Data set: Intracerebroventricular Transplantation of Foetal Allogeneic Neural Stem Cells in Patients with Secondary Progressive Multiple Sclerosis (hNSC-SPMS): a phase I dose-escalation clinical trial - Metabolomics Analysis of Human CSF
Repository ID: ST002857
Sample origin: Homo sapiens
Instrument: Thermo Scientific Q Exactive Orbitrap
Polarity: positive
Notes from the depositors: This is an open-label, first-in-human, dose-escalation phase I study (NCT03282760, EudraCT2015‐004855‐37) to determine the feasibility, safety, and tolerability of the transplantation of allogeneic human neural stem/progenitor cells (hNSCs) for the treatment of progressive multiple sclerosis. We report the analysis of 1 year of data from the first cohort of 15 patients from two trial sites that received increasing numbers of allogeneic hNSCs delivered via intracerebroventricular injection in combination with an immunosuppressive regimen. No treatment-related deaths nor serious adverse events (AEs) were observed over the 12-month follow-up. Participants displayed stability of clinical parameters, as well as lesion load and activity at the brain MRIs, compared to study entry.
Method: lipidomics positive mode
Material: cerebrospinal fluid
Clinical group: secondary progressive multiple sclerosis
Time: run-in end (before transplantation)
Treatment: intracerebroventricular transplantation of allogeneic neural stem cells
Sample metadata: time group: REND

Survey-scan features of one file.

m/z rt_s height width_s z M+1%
344.9845 131 3.5e4 11 - -
355.2847 131 2.9e4 25 - -
269.9775 131 2.6e4 9 - -
579.1025 132 1.7e5 10 1 38
583.1541 132 1.6e5 9 - -
331.2836 132 1.3e5 9 - -
475.0021 132 1.1e5 9 - -
507.0656 132 7.7e4 7 - -
585.1511 132 5.4e4 6 - -
372.3000 132 4.4e4 9 - -
271.2266 132 3.6e4 38 - -
265.2524 134 1.8e5 9 - -
304.2610 134 1.6e5 7 - -
247.2419 134 7.4e4 7 - -
385.3787 134 4.2e4 8 - -
707.2099 135 1.4e5 5 - -
506.0874 135 1.1e5 19 - -
251.2005 135 3.1e4 59 - -
168.1018 135 2.8e4 11 - -
187.1440 135 2.3e4 10 - -
412.0935 136 4.0e4 27 - -
368.4248 136 3.1e4 6 - -
535.1992 137 1.5e5 6 - -
360.3235 137 1.2e5 8 - -
181.0709 137 9.5e4 6 - -
238.0779 137 8.8e4 8 - -
522.2041 137 8.6e4 6 - -
321.3153 137 8.2e4 6 - -
239.0759 137 8.1e4 9 - -
498.1673 137 6.6e4 5 - -
374.0797 137 5.3e4 9 - -
163.0625 137 4.8e4 26 - -
709.1463 137 4.3e4 13 - -
545.0801 139 1.1e5 10 1 49
688.1599 139 9.3e4 8 - -
444.3797 139 8.1e4 10 - -
526.0950 139 8.1e4 13 - -
689.1630 139 6.9e4 6 - -
489.0549 139 4.2e4 19 - -
379.2815 139 3.6e4 5 - -
250.1776 139 3.6e4 24 - -
244.1032 139 3.3e4 73 - -
419.3154 140 1.0e5 10 1 27
547.1180 141 2.1e5 6 1 34
326.9644 141 2.0e5 5 - -
605.1778 141 1.8e5 6 1 61
344.9761 141 1.5e5 6 - -
401.0752 141 1.5e5 8 1 23
947.2349 141 1.3e5 4 - -
523.0682 141 1.2e5 6 - -
509.1712 141 1.1e5 6 - -
433.0470 141 1.1e5 5 - -
382.0438 141 9.8e4 8 - -
449.0966 141 9.6e4 8 - -
475.1850 141 9.1e4 6 - -
567.1163 141 9.1e4 5 - -
433.0652 141 8.1e4 6 - -
589.0986 141 7.4e4 5 - -
583.0814 141 7.2e4 6 - -
627.1608 141 7.2e4 8 - -
491.1251 141 6.8e4 10 - -
695.0937 141 6.4e4 9 - -
361.0073 141 5.6e4 6 - -
433.0834 141 5.4e4 9 - -
419.0851 141 5.0e4 13 - -
567.1014 141 4.3e4 10 - -
363.2530 141 4.0e4 9 - -
586.1497 141 4.0e4 11 - -
415.3411 142 9.0e4 5 - -
392.1074 142 3.8e4 11 - -
577.1257 144 1.5e5 6 1 60
655.1315 144 7.4e4 6 - -
334.3104 144 4.3e4 9 - -
281.0428 144 3.6e4 5 - -
204.1166 144 3.2e4 31 - -
187.1443 145 2.3e4 76 - -
211.1442 145 2.1e4 62 - -
389.0155 146 2.6e4 46 - -
285.2425 148 2.5e4 76 - -
413.0906 148 1.8e4 22 - -
381.2974 149 5.8e4 8 - -
447.3467 150 1.3e5 9 1 30
573.1468 150 1.1e5 7 - -
596.2233 150 5.9e4 18 1 49
551.1651 150 5.8e4 8 - -
619.0978 150 3.2e4 5 - -
521.1834 150 2.8e4 31 - -
301.1410 150 1.8e4 12 - -
155.1180 150 1.7e4 44 - -
581.1039 151 3.4e4 17 - -
505.3998 151 3.2e4 7 - -
337.3294 151 2.5e4 7 - -
206.1752 151 1.7e4 27 - -
429.2402 153 1.9e5 10 1 26
583.1545 153 1.5e5 7 1 51
613.1461 153 1.0e5 5 - -
475.0034 153 9.8e4 8 1 39
563.0743 153 9.5e4 8 1 46
655.1942 153 9.3e4 8 1 63
803.5424 153 8.8e4 8 1 42
